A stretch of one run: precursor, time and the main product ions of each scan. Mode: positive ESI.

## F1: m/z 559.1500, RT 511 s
m/z 73.051 : 8%; 89.066 : 11%; 117.094 : 9%; 133.089 : 8%; 175.135 : 6%; 177.116 : 6%; 223.066 : 20%; 224.066 : 9%; 225.057 : 13%; 226.055 : 5%; 285.011 : 9%; 286.010 : 8%; 287.005 : 9%; 299.062 : 12%; 300.061 : 8%; 301.063 : 13%; 302.069 : 8%; 355.070 : 13%; 356.077 : 7%; 357.070 : 32%; 358.067 : 12%; 373.105 : 9%; 393.210 : 6%; 447.304 : 12%; 509.298 : 8%; 557.367 : 100%; 557.453 : 6%

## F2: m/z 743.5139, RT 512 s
m/z 81.075 : 13%; 87.048 : 43%; 89.062 : 13%; 99.084 : 52%; 103.044 : 31%; 108.090 : 53%; 115.079 : 38%; 117.095 : 100%; 118.097 : 16%; 131.076 : 14%; 137.110 : 31%; 147.069 : 16%; 157.106 : 30%; 157.126 : 42%; 166.131 : 22%; 175.137 : 88%; 176.140 : 13%; 233.177 : 31%; 361.192 : 16%; 389.247 : 36%; 419.230 : 14%; 447.296 : 28%; 477.264 : 14%; 505.344 : 30%; 535.300 : 14%; 710.444 : 14%; 741.445 : 15%; 741.496 : 15%

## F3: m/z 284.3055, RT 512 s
m/z 93.078 : 46%; 97.070 : 77%; 116.976 : 49%; 121.103 : 100%

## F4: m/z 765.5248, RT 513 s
m/z 87.050 : 26%; 89.064 : 17%; 99.084 : 22%; 103.041 : 32%; 108.088 : 36%; 115.081 : 20%; 117.095 : 100%; 118.097 : 15%; 133.089 : 16%; 137.109 : 25%; 157.108 : 55%; 157.125 : 46%; 166.135 : 18%; 175.136 : 65%; 186.128 : 37%; 215.145 : 20%; 233.179 : 47%; 313.196 : 15%; 347.167 : 17%; 389.251 : 20%; 405.214 : 24%; 447.293 : 29%; 521.295 : 22%; 579.332 : 26%; 695.413 : 24%; 736.498 : 15%; 763.143 : 18%; 763.520 : 28%

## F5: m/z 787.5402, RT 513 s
m/z 81.036 : 23%; 87.049 : 24%; 99.084 : 38%; 103.044 : 19%; 108.089 : 38%; 115.079 : 41%; 117.095 : 100%; 131.073 : 24%; 133.090 : 42%; 157.106 : 21%; 158.079 : 17%; 175.135 : 84%; 186.130 : 16%; 233.178 : 54%; 283.181 : 23%; 331.212 : 25%; 389.250 : 40%; 447.295 : 54%; 505.332 : 25%; 507.278 : 19%; 563.377 : 17%; 565.324 : 17%; 595.363 : 17%; 711.456 : 25%; 739.440 : 19%; 753.494 : 17%; 769.499 : 29%; 785.555 : 20%

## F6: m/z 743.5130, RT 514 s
m/z 79.071 : 19%; 87.050 : 38%; 89.065 : 19%; 99.084 : 44%; 103.043 : 21%; 108.090 : 46%; 115.080 : 36%; 117.094 : 100%; 157.108 : 18%; 157.125 : 65%; 166.131 : 23%; 175.133 : 75%; 186.126 : 42%; 233.176 : 41%; 361.187 : 20%; 389.254 : 33%; 419.233 : 17%; 447.294 : 37%; 477.267 : 23%; 535.310 : 19%; 593.339 : 17%; 709.444 : 22%; 710.441 : 23%; 714.490 : 18%; 714.976 : 18%; 715.481 : 18%; 740.489 : 18%; 741.446 : 18%

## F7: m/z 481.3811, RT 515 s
m/z 190.089 : 100%

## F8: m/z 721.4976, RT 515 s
m/z 87.048 : 27%; 99.085 : 20%; 103.043 : 20%; 108.089 : 48%; 115.080 : 30%; 117.094 : 100%; 118.096 : 13%; 131.076 : 13%; 132.105 : 13%; 133.089 : 18%; 137.110 : 18%; 157.127 : 44%; 175.136 : 56%; 176.139 : 14%; 233.178 : 46%; 313.200 : 15%; 375.202 : 17%; 389.254 : 20%; 433.245 : 22%; 445.277 : 12%; 447.295 : 29%; 491.291 : 15%; 659.103 : 14%; 692.464 : 16%; 692.973 : 19%; 718.466 : 22%; 719.501 : 30%; 719.535 : 22%

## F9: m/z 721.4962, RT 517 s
m/z 87.049 : 49%; 89.065 : 21%; 99.084 : 28%; 101.098 : 16%; 115.079 : 21%; 117.095 : 100%; 157.106 : 14%; 157.126 : 40%; 175.137 : 96%; 176.137 : 16%; 184.073 : 15%; 233.178 : 17%; 255.151 : 17%; 317.156 : 17%; 345.196 : 14%; 347.202 : 15%; 375.208 : 26%; 389.254 : 15%; 433.243 : 35%; 491.284 : 17%; 505.337 : 26%; 571.360 : 15%; 621.416 : 19%; 718.149 : 14%; 718.442 : 19%; 718.485 : 19%; 718.794 : 26%; 719.486 : 32%

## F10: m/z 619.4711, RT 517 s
m/z 87.049 : 22%; 99.084 : 10%; 108.090 : 16%; 115.079 : 21%; 117.095 : 40%; 118.099 : 7%; 137.110 : 15%; 144.083 : 9%; 157.127 : 19%; 175.137 : 22%; 299.143 : 9%; 331.954 : 13%; 389.253 : 10%; 393.972 : 21%; 413.974 : 15%; 415.970 : 13%; 447.295 : 9%; 455.992 : 21%; 476.001 : 23%; 477.990 : 37%; 505.331 : 12%; 540.003 : 100%; 541.006 : 10%; 558.015 : 43%; 616.072 : 7%; 616.460 : 9%; 617.444 : 13%; 619.464 : 9%

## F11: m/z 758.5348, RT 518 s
m/z 87.048 : 25%; 89.064 : 23%; 115.080 : 38%; 117.095 : 100%; 133.093 : 23%; 157.106 : 22%; 175.136 : 66%; 186.131 : 25%; 233.176 : 55%; 313.197 : 23%; 371.247 : 30%; 389.253 : 71%; 447.294 : 40%; 505.340 : 37%; 681.447 : 29%; 698.130 : 26%; 698.464 : 22%; 698.799 : 27%; 699.118 : 28%; 739.482 : 34%

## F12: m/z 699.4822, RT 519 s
m/z 89.065 : 28%; 108.089 : 21%; 115.079 : 31%; 117.095 : 100%; 133.087 : 22%; 157.106 : 24%; 157.125 : 51%; 175.135 : 36%; 186.127 : 32%; 233.178 : 37%; 306.287 : 51%; 313.203 : 24%; 389.249 : 27%; 447.283 : 29%; 463.292 : 21%; 494.309 : 22%; 535.352 : 22%; 621.395 : 20%; 639.422 : 51%; 639.773 : 31%; 644.432 : 27%; 661.453 : 20%; 670.447 : 38%; 670.950 : 20%; 679.458 : 24%; 697.089 : 78%; 697.419 : 68%; 697.761 : 38%

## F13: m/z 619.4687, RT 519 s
m/z 87.049 : 13%; 108.089 : 25%; 115.080 : 15%; 117.095 : 26%; 133.089 : 10%; 173.134 : 9%; 175.137 : 12%; 233.180 : 11%; 289.941 : 9%; 311.953 : 9%; 331.212 : 11%; 331.955 : 14%; 389.253 : 11%; 413.980 : 16%; 415.971 : 15%; 455.989 : 21%; 475.994 : 33%; 477.996 : 54%; 505.338 : 11%; 513.309 : 11%; 540.008 : 100%; 541.003 : 9%; 558.015 : 45%; 597.346 : 9%; 616.076 : 10%; 616.462 : 14%; 617.428 : 17%; 617.476 : 11%

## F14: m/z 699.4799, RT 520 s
m/z 99.084 : 31%; 115.081 : 40%; 117.095 : 100%; 144.080 : 20%; 157.107 : 29%; 157.125 : 35%; 175.140 : 39%; 186.127 : 30%; 233.178 : 39%; 306.283 : 55%; 389.251 : 31%; 447.288 : 38%; 505.311 : 32%; 563.336 : 30%; 563.372 : 32%; 593.397 : 22%; 639.426 : 29%; 639.757 : 24%; 640.085 : 25%; 644.102 : 32%; 644.757 : 26%; 670.459 : 53%; 670.954 : 32%; 679.430 : 26%; 680.438 : 20%; 697.089 : 40%; 697.429 : 29%; 697.754 : 23%

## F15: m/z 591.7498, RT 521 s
m/z 87.048 : 60%; 95.091 : 42%; 99.085 : 69%; 117.096 : 100%; 123.122 : 46%; 133.090 : 75%; 155.109 : 37%; 157.125 : 43%; 175.137 : 87%; 177.116 : 56%; 279.237 : 66%; 313.197 : 38%; 331.215 : 68%; 371.231 : 41%; 389.256 : 67%; 390.351 : 36%; 437.234 : 89%; 447.293 : 78%; 505.340 : 37%; 589.387 : 43%; 589.685 : 64%

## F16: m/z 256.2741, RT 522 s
m/z 69.076 : 19%; 70.068 : 28%; 83.089 : 23%; 84.086 : 100%; 97.106 : 18%; 98.102 : 18%; 238.257 : 96%

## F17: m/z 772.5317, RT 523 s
m/z 87.049 : 54%; 89.064 : 22%; 99.085 : 28%; 101.100 : 16%; 103.043 : 21%; 108.089 : 48%; 115.079 : 37%; 117.094 : 100%; 131.072 : 13%; 133.092 : 13%; 137.110 : 20%; 157.111 : 18%; 157.127 : 37%; 166.131 : 15%; 172.092 : 14%; 175.136 : 65%; 186.129 : 19%; 215.166 : 14%; 233.175 : 43%; 389.252 : 15%; 419.226 : 13%; 447.291 : 14%; 505.326 : 17%; 535.311 : 19%; 593.357 : 16%; 743.507 : 18%; 744.012 : 13%; 767.490 : 16%

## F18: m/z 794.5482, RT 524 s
m/z 81.036 : 21%; 87.049 : 26%; 99.085 : 36%; 108.091 : 54%; 115.080 : 54%; 117.095 : 90%; 157.126 : 50%; 173.119 : 19%; 175.136 : 100%; 177.120 : 20%; 186.129 : 48%; 215.154 : 23%; 233.175 : 33%; 255.161 : 25%; 291.223 : 30%; 389.253 : 42%; 447.291 : 36%; 463.252 : 25%; 505.331 : 52%; 563.370 : 19%; 637.381 : 29%; 696.431 : 21%; 753.458 : 26%; 791.521 : 45%; 791.852 : 30%; 792.177 : 27%; 792.516 : 29%; 793.015 : 22%

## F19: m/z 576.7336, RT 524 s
m/z 87.049 : 61%; 89.065 : 45%; 93.074 : 49%; 95.091 : 38%; 115.079 : 46%; 117.095 : 84%; 135.123 : 58%; 151.116 : 48%; 157.126 : 54%; 175.132 : 52%; 184.077 : 88%; 313.196 : 60%; 331.205 : 38%; 389.259 : 100%; 390.251 : 53%; 393.217 : 47%; 461.367 : 51%; 505.326 : 47%; 506.344 : 39%; 557.455 : 52%; 573.406 : 94%; 574.418 : 54%

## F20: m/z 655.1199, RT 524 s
m/z 87.048 : 64%; 89.065 : 70%; 99.084 : 48%; 108.089 : 43%; 115.079 : 48%; 117.095 : 87%; 133.090 : 100%; 144.081 : 39%; 233.173 : 43%; 377.216 : 29%; 389.249 : 42%; 435.257 : 37%; 447.289 : 59%; 461.275 : 32%; 477.307 : 30%; 505.335 : 35%; 565.364 : 28%; 595.404 : 72%; 595.736 : 59%; 596.379 : 45%; 600.071 : 41%; 623.406 : 31%; 639.385 : 31%; 652.073 : 56%; 652.413 : 57%; 652.739 : 43%; 653.059 : 85%; 653.403 : 65%

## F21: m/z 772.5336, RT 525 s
m/z 87.049 : 35%; 99.084 : 29%; 103.044 : 15%; 108.091 : 39%; 115.079 : 38%; 117.095 : 100%; 133.089 : 14%; 137.111 : 28%; 147.070 : 14%; 157.124 : 39%; 175.136 : 73%; 186.128 : 22%; 233.176 : 28%; 273.190 : 19%; 313.201 : 18%; 389.254 : 30%; 419.225 : 27%; 447.294 : 27%; 477.262 : 16%; 505.330 : 35%; 593.351 : 20%; 651.393 : 22%; 709.439 : 22%; 712.803 : 16%; 717.810 : 15%; 743.992 : 18%; 767.471 : 21%; 768.478 : 14%

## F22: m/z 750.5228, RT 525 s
m/z 87.048 : 9%; 99.085 : 8%; 103.044 : 8%; 108.088 : 16%; 115.079 : 9%; 117.095 : 21%; 137.111 : 18%; 157.106 : 6%; 157.128 : 15%; 175.137 : 27%; 233.180 : 8%; 291.217 : 6%; 313.204 : 12%; 367.266 : 6%; 389.255 : 5%; 433.242 : 5%; 505.337 : 6%; 549.328 : 6%; 607.361 : 8%; 608.381 : 5%; 688.458 : 8%; 721.996 : 6%; 723.460 : 8%; 747.487 : 88%; 747.822 : 100%; 748.156 : 77%; 748.488 : 27%; 748.827 : 21%

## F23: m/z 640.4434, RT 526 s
m/z 87.048 : 53%; 89.062 : 52%; 103.042 : 58%; 115.078 : 55%; 117.095 : 73%; 118.099 : 36%; 133.090 : 72%; 144.081 : 35%; 157.126 : 39%; 173.105 : 40%; 175.135 : 83%; 177.116 : 55%; 233.178 : 43%; 375.202 : 52%; 389.253 : 48%; 447.296 : 57%; 448.295 : 37%; 505.329 : 32%; 520.309 : 33%; 521.333 : 32%; 527.332 : 36%; 578.338 : 32%; 580.727 : 60%; 593.390 : 33%; 607.372 : 51%; 637.391 : 38%; 637.434 : 32%; 638.400 : 100%

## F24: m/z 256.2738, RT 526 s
m/z 69.074 : 24%; 70.070 : 28%; 83.089 : 36%; 84.085 : 100%; 95.090 : 8%; 97.106 : 20%; 98.100 : 35%; 210.225 : 10%; 238.256 : 83%; 239.259 : 15%

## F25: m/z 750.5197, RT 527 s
m/z 87.049 : 6%; 99.084 : 13%; 103.044 : 6%; 108.090 : 8%; 115.079 : 10%; 117.095 : 19%; 157.126 : 8%; 175.135 : 14%; 233.176 : 4%; 389.250 : 5%; 433.236 : 6%; 447.293 : 9%; 505.337 : 6%; 563.372 : 5%; 665.417 : 4%; 688.124 : 7%; 693.450 : 5%; 693.782 : 5%; 721.505 : 6%; 721.995 : 5%; 723.460 : 4%; 724.462 : 5%; 732.800 : 4%; 747.483 : 61%; 747.823 : 100%; 748.157 : 81%; 748.493 : 31%; 748.813 : 15%

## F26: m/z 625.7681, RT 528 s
m/z 87.048 : 5%; 115.079 : 8%; 117.095 : 18%; 133.090 : 13%; 144.082 : 6%; 157.125 : 6%; 175.137 : 14%; 233.181 : 9%; 328.322 : 6%; 389.255 : 12%; 447.299 : 7%; 469.273 : 6%; 477.991 : 9%; 481.265 : 7%; 505.337 : 9%; 540.004 : 12%; 541.013 : 6%; 558.021 : 5%; 563.379 : 6%; 570.717 : 9%; 597.346 : 5%; 610.731 : 6%; 622.030 : 65%; 622.729 : 7%; 623.032 : 100%; 623.393 : 6%; 623.697 : 5%; 624.038 : 15%

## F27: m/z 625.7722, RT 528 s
m/z 87.049 : 9%; 99.085 : 11%; 117.095 : 8%; 133.089 : 11%; 157.122 : 6%; 175.135 : 8%; 177.116 : 7%; 371.231 : 7%; 389.251 : 10%; 415.968 : 7%; 447.294 : 10%; 475.992 : 6%; 481.262 : 13%; 505.336 : 7%; 539.307 : 9%; 540.005 : 9%; 541.012 : 12%; 553.328 : 6%; 563.371 : 7%; 570.714 : 7%; 597.349 : 8%; 622.029 : 77%; 622.419 : 6%; 622.714 : 8%; 622.914 : 5%; 623.033 : 100%; 623.399 : 7%; 624.038 : 16%

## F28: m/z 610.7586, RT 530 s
m/z 87.048 : 75%; 89.062 : 33%; 99.085 : 60%; 103.044 : 37%; 115.079 : 48%; 117.096 : 89%; 133.089 : 41%; 168.110 : 36%; 175.138 : 55%; 177.113 : 53%; 233.181 : 44%; 313.202 : 38%; 389.260 : 46%; 393.212 : 39%; 437.239 : 60%; 440.271 : 36%; 447.289 : 57%; 495.278 : 57%; 505.335 : 56%; 553.313 : 71%; 563.390 : 49%; 581.343 : 36%; 608.378 : 100%; 608.715 : 47%; 609.035 : 35%

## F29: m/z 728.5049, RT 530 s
m/z 87.048 : 30%; 99.084 : 15%; 108.089 : 39%; 115.079 : 54%; 117.094 : 100%; 133.089 : 15%; 157.105 : 22%; 157.126 : 39%; 175.136 : 33%; 177.123 : 14%; 186.126 : 16%; 233.178 : 38%; 331.210 : 25%; 371.240 : 19%; 389.209 : 17%; 389.249 : 34%; 419.261 : 21%; 447.295 : 47%; 505.326 : 27%; 563.342 : 16%; 563.379 : 14%; 621.423 : 36%; 673.433 : 14%; 673.788 : 17%; 699.475 : 31%; 699.979 : 15%; 703.461 : 26%; 703.788 : 15%

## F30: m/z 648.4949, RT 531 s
m/z 81.076 : 29%; 86.101 : 22%; 87.049 : 81%; 99.085 : 30%; 108.090 : 49%; 115.080 : 60%; 117.094 : 83%; 133.089 : 22%; 137.111 : 19%; 157.127 : 54%; 175.137 : 100%; 177.114 : 26%; 233.176 : 28%; 389.248 : 23%; 419.241 : 19%; 447.294 : 35%; 505.335 : 26%; 586.406 : 22%; 622.724 : 21%; 625.396 : 35%; 625.750 : 23%; 626.080 : 41%; 645.419 : 59%; 646.484 : 19%

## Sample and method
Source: Mus musculus
Instrument: impact
Study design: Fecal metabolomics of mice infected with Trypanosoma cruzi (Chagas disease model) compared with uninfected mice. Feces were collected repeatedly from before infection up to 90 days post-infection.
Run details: infection phase: post; material: feces; extract: 50% methanol; treatment: uninfected control; latitude and longitude as deposited: 32.84 N, 117.26 W; method: LC-MS C18 positive ESI, maXis Impact; time: day 90 post-infection; health: healthy
Tags: Chagas, fecal, Trypanosoma cruzi
MassIVE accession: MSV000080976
